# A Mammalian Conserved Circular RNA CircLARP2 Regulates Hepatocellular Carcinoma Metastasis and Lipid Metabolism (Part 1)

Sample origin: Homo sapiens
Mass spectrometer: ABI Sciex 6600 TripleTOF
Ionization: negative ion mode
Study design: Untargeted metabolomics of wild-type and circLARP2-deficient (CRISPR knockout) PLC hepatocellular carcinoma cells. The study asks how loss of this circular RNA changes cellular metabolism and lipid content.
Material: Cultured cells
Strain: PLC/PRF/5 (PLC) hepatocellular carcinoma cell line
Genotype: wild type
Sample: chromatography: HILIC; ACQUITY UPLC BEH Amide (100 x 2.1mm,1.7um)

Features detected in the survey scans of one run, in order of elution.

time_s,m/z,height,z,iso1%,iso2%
533,766.5408,7.6e5,1,44,-
533,894.5502,5.2e5,1,52,-
533,706.4838,5.1e5,1,52,-
533,524.4699,3.6e5,1,31,-
533,1506.0750,2.2e5,1,100,-
533,778.5181,2.2e5,1,69,38
533,570.4760,2.0e5,-,-,-
533,1574.0606,1.2e5,-,-,-
534,746.5013,1.4e6,-,-,-
534,749.5277,5.9e5,-,-,-
534,900.5782,3.1e5,1,49,-
534,784.5530,2.8e5,-,-,-
534,990.6018,2.7e5,1,51,-
534,918.5055,2.1e5,1,48,-
534,1456.0398,1.2e5,-,-,-
535,311.0207,1.6e5,-,-,-
536,1204.6469,5.7e5,1,50,27
536,1198.6314,4.1e5,1,60,28
536,618.4525,3.6e5,1,40,-
536,1760.1657,3.3e5,1,90,54
536,1786.1986,1.5e5,1,61,-
536,1266.6170,1.5e5,-,-,-
536,906.5503,1.3e5,-,-,-
536,325.1854,1.2e5,-,-,-
537,1058.6441,1.0e6,1,64,50
537,804.4825,8.5e5,1,50,-
537,821.6052,7.9e5,1,39,17
537,1152.6303,4.0e5,1,65,-
537,1085.6636,3.8e5,1,58,-
537,858.5703,2.6e5,-,-,-
537,915.6012,2.6e5,-,-,-
537,719.4489,1.7e5,-,-,-
537,1126.6295,1.4e5,-,-,-
537,1220.6135,1.4e5,-,-,-
537,796.5162,1.3e5,-,-,-
537,872.4679,1.2e5,1,79,-
537,699.4819,1.1e5,-,-,-
538,733.5056,4.3e5,1,31,-
538,720.5228,4.2e5,1,50,-
538,1090.6535,3.9e5,1,79,24
538,1191.7746,2.3e5,1,108,-
538,1772.2409,2.1e5,-,-,-
538,866.4536,1.8e5,-,-,-
538,1171.6815,1.7e5,-,-,-
538,1798.2042,1.3e5,1,112,-
538,698.5152,1.0e5,-,-,-
539,820.5524,1.1e6,1,49,-
539,1179.7410,1.0e6,1,69,25
539,735.5704,9.2e5,-,-,-
539,675.5474,2.3e5,-,-,-
539,456.4077,2.1e5,-,-,-
539,566.4808,1.8e5,-,-,-
539,742.5353,1.6e5,-,-,-
541,684.5445,8.4e5,1,39,12
541,760.5529,6.6e5,-,-,-
541,491.3432,4.8e5,-,-,-
541,810.5299,4.4e5,1,48,-
541,904.4917,1.7e5,-,-,-
541,903.4945,1.3e5,-,-,-
541,433.2646,1.2e5,-,-,-
541,842.5238,8.0e5,1,45,-
541,864.5791,6.0e5,1,51,-
541,772.5167,5.9e5,-,-,-
541,841.5249,5.7e5,-,-,-
541,758.5370,5.7e5,1,46,-
541,873.5529,5.7e5,-,-,-
541,680.4896,3.6e5,1,49,-
541,716.5709,3.0e5,1,49,-
541,902.5936,2.4e5,-,-,-
541,778.5474,1.5e5,-,-,-
543,830.4970,7.7e5,1,47,-
543,550.4860,5.9e5,1,36,-
543,596.4913,5.0e5,1,38,-
543,927.5257,4.3e5,1,76,-
543,780.5796,2.9e5,1,47,-
543,760.4939,2.8e5,-,-,-
543,907.6221,2.0e5,-,-,-
543,860.5798,1.3e5,-,-,-
543,892.4693,1.1e5,-,-,-
543,1580.0986,4.4e5,1,74,42
543,986.5393,4.2e5,1,53,-
543,977.5408,3.7e5,1,55,-
543,1594.1114,3.6e5,1,94,-
543,1665.1006,3.3e5,1,107,-
543,850.1279,2.5e5,-,-,-
543,822.5298,2.1e5,-,-,-
545,980.5218,4.8e5,1,48,-
545,1568.0737,4.8e5,1,108,-
545,1716.1207,3.1e5,1,43,-
545,840.5336,2.9e5,-,-,-
545,1606.1113,2.5e5,1,91,-
545,746.5378,2.4e5,-,-,-
545,1632.1222,2.3e5,-,-,-
545,952.6108,2.1e5,-,-,-
546,1621.1194,5.9e5,1,86,-
546,794.5593,5.4e5,1,29,-
546,851.0220,4.9e5,-,-,-
546,846.5674,2.8e5,-,-,-
546,1273.7693,1.6e5,-,-,-
547,1465.0835,6.2e5,1,96,-
547,1612.1218,3.7e5,-,-,-
547,1614.1249,3.1e5,-,-,-
547,1478.1089,2.5e5,-,-,-
547,1491.1160,2.4e5,1,99,-
548,1518.1268,9.9e5,1,97,65
548,1562.1081,3.6e5,1,91,43
549,912.5689,1.1e6,-,-,-
549,694.4848,1.0e6,1,43,-
549,1511.1211,5.4e5,1,92,-
549,674.5136,5.3e5,1,51,-
549,1503.1206,5.0e5,1,79,-
550,747.9594,1.2e6,1,51,-
550,1588.1208,5.9e5,1,107,73
550,759.5197,4.6e5,-,-,-
550,616.4741,2.1e5,-,-,-
550,688.4948,1.3e6,1,40,-
550,644.4690,9.7e5,1,34,-
550,737.5397,7.8e5,1,48,-
550,1477.1065,3.1e5,-,-,-
550,809.5175,2.4e5,-,-,-
552,724.4950,1.1e6,1,54,-
552,674.4790,1.1e6,1,51,-
552,772.5894,7.9e5,-,-,-
552,913.5737,4.4e5,-,-,-
552,217.8609,3.8e5,-,-,-
552,687.2215,2.8e5,-,-,-
552,1530.1515,7.8e5,-,-,-
552,877.5299,6.7e5,1,46,-
552,668.4686,6.3e5,1,48,-
552,822.5713,5.5e5,-,-,-
552,823.5698,4.9e5,-,-,-
552,764.5569,3.9e5,-,-,-
552,1530.6670,3.2e5,-,-,-
552,687.8847,3.0e5,-,-,-
552,249.9783,2.6e5,-,-,-
553,670.4845,1.1e6,-,-,-
553,812.5264,8.2e5,-,-,-
553,765.5797,7.5e5,1,51,-
553,659.4675,4.9e5,-,-,-
553,265.1483,3.4e5,-,-,-
554,1612.1503,1.2e6,1,109,59
554,1582.1074,1.0e6,1,89,34
554,761.5355,7.7e5,-,-,-
554,1529.1280,5.3e5,-,-,-
554,897.5523,3.9e5,-,-,-
554,880.4907,3.1e5,-,-,-
555,974.6067,9.0e5,1,57,-
555,1537.1020,6.2e5,1,146,88
555,944.5670,4.2e5,-,-,-
555,1521.0915,3.9e5,1,126,-
556,1540.0690,5.8e5,1,120,-
556,856.5122,4.2e5,-,-,-
557,1638.1646,5.8e5,1,105,-
557,1608.1238,4.8e5,-,-,-
557,906.5102,4.0e5,-,-,-
557,1547.1092,3.6e5,-,-,-
558,1567.0847,1.2e6,1,75,42
558,1566.0807,8.0e5,-,-,-
558,746.5367,7.1e5,-,-,-
558,848.5854,3.9e5,-,-,-
559,722.5359,1.4e6,1,46,-
559,714.5559,1.2e6,1,44,-
560,1505.1325,7.7e5,1,92,63
560,1576.0790,6.5e5,1,104,65
560,796.5535,3.3e5,-,-,-
561,1593.1018,1.4e6,1,88,41
561,713.5640,1.3e6,-,-,-
561,1542.1094,3.0e5,1,120,-
561,645.4523,2.8e5,-,-,-
562,953.5395,5.3e5,-,-,-
563,717.4737,8.7e5,1,43,-
563,846.5425,4.8e5,-,-,-
563,848.5446,4.7e5,-,-,-
565,886.0318,4.9e5,-,-,-
566,1070.6869,1.1e6,1,60,-
566,659.5156,8.8e5,1,47,-
566,1544.0775,5.7e5,1,116,-
566,508.4746,5.5e5,-,-,-
566,830.4981,4.5e5,-,-,-
566,253.2177,3.5e5,-,-,-
566,838.5915,3.4e5,-,-,-
567,1643.1164,1.3e6,1,82,51
567,899.5691,8.9e5,1,58,-
567,1609.1267,3.6e5,-,-,-
568,1492.0659,6.4e5,-,-,-
568,743.4877,4.0e5,-,-,-
568,1628.1133,2.9e5,-,-,-
568,1570.0945,5.0e5,-,-,-
568,713.4986,4.9e5,-,-,-
569,748.5602,8.5e5,-,-,-
569,758.5140,6.3e5,-,-,-
569,673.4838,5.6e5,-,-,-
569,1602.0999,2.8e5,-,-,-
570,1518.0822,6.7e5,1,99,-
570,865.5822,6.2e5,-,-,-
570,1493.0691,4.7e5,-,-,-
570,841.5822,3.7e5,-,-,-
570,281.2493,1.9e5,-,-,-
571,1478.0614,1.2e6,1,118,59
571,726.5104,7.2e5,1,53,-
571,1452.0479,7.1e5,1,115,-
571,1596.1101,3.9e5,1,136,-
571,1637.1611,2.7e5,-,-,-
571,800.5489,2.5e5,-,-,-
572,856.5149,6.3e5,-,-,-
572,1578.0831,4.7e5,1,124,-
572,798.5694,3.9e5,-,-,-
572,777.9415,3.2e5,-,-,-
573,758.5394,7.6e5,1,71,-
573,365.3432,3.8e5,-,-,-
573,812.5398,3.0e5,-,-,-
573,890.5792,2.6e5,-,-,-
573,1496.0835,2.2e5,-,-,-
574,1555.1082,2.9e5,-,-,-
574,1643.1436,2.9e5,-,-,-
575,1566.1163,1.2e6,1,90,61
575,1505.0830,5.5e5,-,-,-
575,1504.0717,3.2e5,-,-,-
576,534.4908,1.1e6,1,53,-
576,761.5825,1.0e6,-,-,-
576,1481.1320,5.6e5,1,76,-
576,902.5554,5.5e5,1,70,-
576,1082.6876,4.2e5,-,-,-
576,1624.1350,4.1e5,1,97,-
576,1636.1558,3.5e5,-,-,-
576,835.0078,3.3e5,-,-,-
576,834.1131,2.1e5,-,-,-
577,704.5258,1.4e6,1,48,-
577,802.1680,5.8e5,-,-,-
577,824.5836,5.2e5,-,-,-
577,1539.1516,5.2e5,1,69,-
578,802.9777,9.2e5,1,47,-
578,802.1273,7.3e5,1,45,-
578,780.5794,7.2e5,1,56,-
578,818.5735,4.6e5,-,-,-
579,1502.1303,1.4e6,1,112,53
579,1449.1500,4.2e5,1,107,-
579,1476.1135,4.1e5,1,77,-
579,536.5065,2.8e5,-,-,-
579,1629.1176,2.6e5,-,-,-
579,932.5206,2.5e5,-,-,-
580,1618.1478,1.0e6,1,97,55
580,784.5529,1.0e6,1,58,-
580,812.5489,5.1e5,-,-,-
580,817.5722,5.0e5,-,-,-
580,1454.1663,2.8e5,-,-,-
581,800.5637,1.5e6,1,70,-
581,1388.0607,7.7e5,1,100,-
581,1528.1438,5.3e5,1,76,-
581,862.6302,4.8e5,1,64,-
581,1533.1584,4.6e5,-,-,-
582,1393.0792,5.2e5,-,-,-
582,658.4844,5.2e5,-,-,-
582,1644.1615,3.8e5,1,100,-
582,1421.0477,2.6e5,-,-,-
582,824.5465,1.9e5,-,-,-
582,819.5446,1.8e5,-,-,-
583,896.5660,1.1e6,1,49,-
583,696.4994,8.3e5,-,-,-
583,761.5557,7.9e5,-,-,-
583,1612.1578,7.8e5,1,103,65
583,828.1536,3.5e5,-,-,-
583,928.5718,2.9e5,-,-,-
583,1575.1365,1.9e5,-,-,-
584,756.4828,1.0e6,1,54,-
584,890.5948,9.2e5,1,75,-
584,822.5687,5.4e5,-,-,-
584,1378.9968,4.2e5,-,-,-
584,1493.1007,3.3e5,-,-,-
584,754.5422,2.4e5,-,-,-
584,723.5197,2.2e5,-,-,-
585,1522.0922,1.2e6,1,107,53
585,1428.0120,9.1e5,-,-,-
585,1496.0744,8.4e5,1,97,-
585,750.5313,4.6e5,-,-,-
585,1555.0976,1.7e5,-,-,-
586,806.4989,1.1e6,1,48,19
586,899.5684,1.1e6,1,47,19
586,1478.0277,5.6e5,1,95,-
586,1470.0584,3.4e5,1,76,-
586,231.9319,2.4e5,-,-,-
586,699.5006,2.2e5,-,-,-
586,1574.1329,2.1e5,-,-,-
586,670.4842,1.7e5,-,-,-
587,738.1506,3.2e5,-,-,-
587,937.5861,2.6e5,-,-,-
587,1520.1274,2.4e5,-,-,-
587,868.4695,2.2e5,-,-,-
588,1498.0884,1.0e6,1,68,32
588,1530.0955,6.3e5,1,103,-
588,904.5701,4.2e5,-,-,-
588,1492.0976,3.3e5,-,-,-
588,752.5268,2.9e5,-,-,-
588,1459.0580,2.6e5,-,-,-
588,303.2339,1.9e5,-,-,-
588,823.5709,1.8e5,-,-,-
589,1454.0242,1.0e6,1,81,39
589,1405.0223,4.8e5,-,-,-
589,1504.0426,4.7e5,1,106,-
589,1404.0314,4.5e5,1,88,-
589,718.5250,3.6e5,-,-,-
590,782.4979,1.3e6,1,35,-
590,1430.0265,7.7e5,-,-,-
590,1556.1145,5.9e5,-,-,-
590,1506.0856,5.5e5,1,135,-
590,1434.0576,5.2e5,1,95,42
590,714.8651,3.7e5,-,-,-
590,1621.1579,3.5e5,1,72,-
590,1432.0326,3.2e5,-,-,-
590,844.4684,2.5e5,-,-,-
590,491.3606,1.4e5,-,-,-
591,1484.0743,6.2e5,1,62,27
591,874.6293,2.8e5,-,-,-
591,894.4850,2.5e5,-,-,-
591,1671.1575,1.5e5,-,-,-
592,1221.7860,1.1e6,1,71,37
592,849.5521,1.0e6,-,-,-
592,1530.0599,8.5e5,1,86,-
592,930.5869,2.5e5,-,-,-
592,253.2180,2.0e5,-,-,-
592,955.5544,1.7e5,-,-,-
593,832.5129,1.2e6,1,56,-
593,875.5693,8.9e5,-,-,-
593,920.6350,6.9e5,1,46,-
593,1299.7833,4.3e5,1,61,42
593,556.4962,3.3e5,-,-,-
593,281.2493,1.9e5,-,-,-
594,1548.1145,9.8e5,1,85,52
594,1430.0605,4.9e5,-,-,-
594,1572.1141,2.1e5,-,-,-
595,1510.0919,9.9e5,1,109,-
595,1460.0741,7.8e5,-,-,-
595,1544.1284,4.7e5,-,-,-
595,1477.1073,3.1e5,-,-,-
595,1613.1562,2.8e5,-,-,-
595,1569.1301,2.8e5,-,-,-
595,1599.1324,1.9e5,-,-,-
596,1556.1239,1.2e6,1,108,69
596,858.5533,1.2e6,1,41,-
596,1574.1405,9.4e5,1,119,74
596,1526.1226,5.5e5,1,70,55
596,790.9497,4.1e5,-,-,-
596,1483.1125,4.1e5,-,-,-
596,820.5514,2.5e5,-,-,-
597,1530.0940,1.2e6,1,91,66
597,863.5615,4.0e5,-,-,-
597,676.4968,3.1e5,-,-,-
598,1461.0763,6.5e5,-,-,-
598,790.1545,6.2e5,1,47,-
598,790.9898,4.2e5,-,-,-
599,327.2342,7.0e5,-,-,-
599,1438.0671,6.8e5,1,96,-
599,746.8663,6.1e5,-,-,-
599,746.9061,1.3e6,1,45,-
599,1582.1427,6.2e5,1,107,57
599,1504.0772,4.9e5,1,121,-
599,670.4850,4.5e5,-,-,-
600,746.1415,1.4e6,1,47,-
600,794.5730,1.0e6,1,46,-
600,876.4731,4.7e5,-,-,-
600,436.2847,4.3e5,-,-,-
601,1464.0827,1.3e6,1,86,-
601,1436.8657,4.5e5,1,128,-
601,801.5653,4.3e5,-,-,-
601,1600.1522,3.2e5,1,84,-
601,1608.1580,3.1e5,-,-,-
601,684.4997,3.0e5,-,-,-
601,1410.8508,2.2e5,1,139,-
603,522.4908,1.2e6,1,30,-
603,1489.0561,1.0e6,-,-,-
603,1546.0776,7.1e5,1,113,86
603,1564.1236,5.8e5,1,91,78
603,1562.1391,4.4e5,1,111,-
604,726.5116,7.4e5,1,70,-
604,1466.0907,5.4e5,-,-,-
604,1533.1165,4.9e5,-,-,-
604,1487.0897,4.1e5,-,-,-
605,866.5943,1.3e6,1,60,20
605,840.5190,1.2e6,1,62,23
605,1512.1101,7.4e5,-,-,-
605,884.5681,7.1e5,1,69,-
605,1588.1571,5.8e5,1,62,56
605,1516.0745,3.8e5,-,-,-
605,857.6059,3.7e5,-,-,-
605,1137.7302,2.8e5,-,-,-
605,1559.1286,2.7e5,-,-,-
605,902.4914,2.2e5,-,-,-
605,860.5858,1.8e5,-,-,-
605,687.5468,1.6e5,-,-,-
606,1490.1006,1.4e6,1,99,-
606,1534.1464,1.2e6,1,83,-
606,1458.0946,5.9e5,1,96,-
606,808.5157,5.0e5,-,-,-
606,1541.1135,3.4e5,1,78,-
606,550.4871,2.5e5,-,-,-
607,747.5797,7.8e5,-,-,-
607,1480.1393,6.9e5,1,100,-
607,700.5756,5.0e5,1,37,-
607,1478.1209,4.7e5,1,84,-
607,892.6123,2.9e5,-,-,-
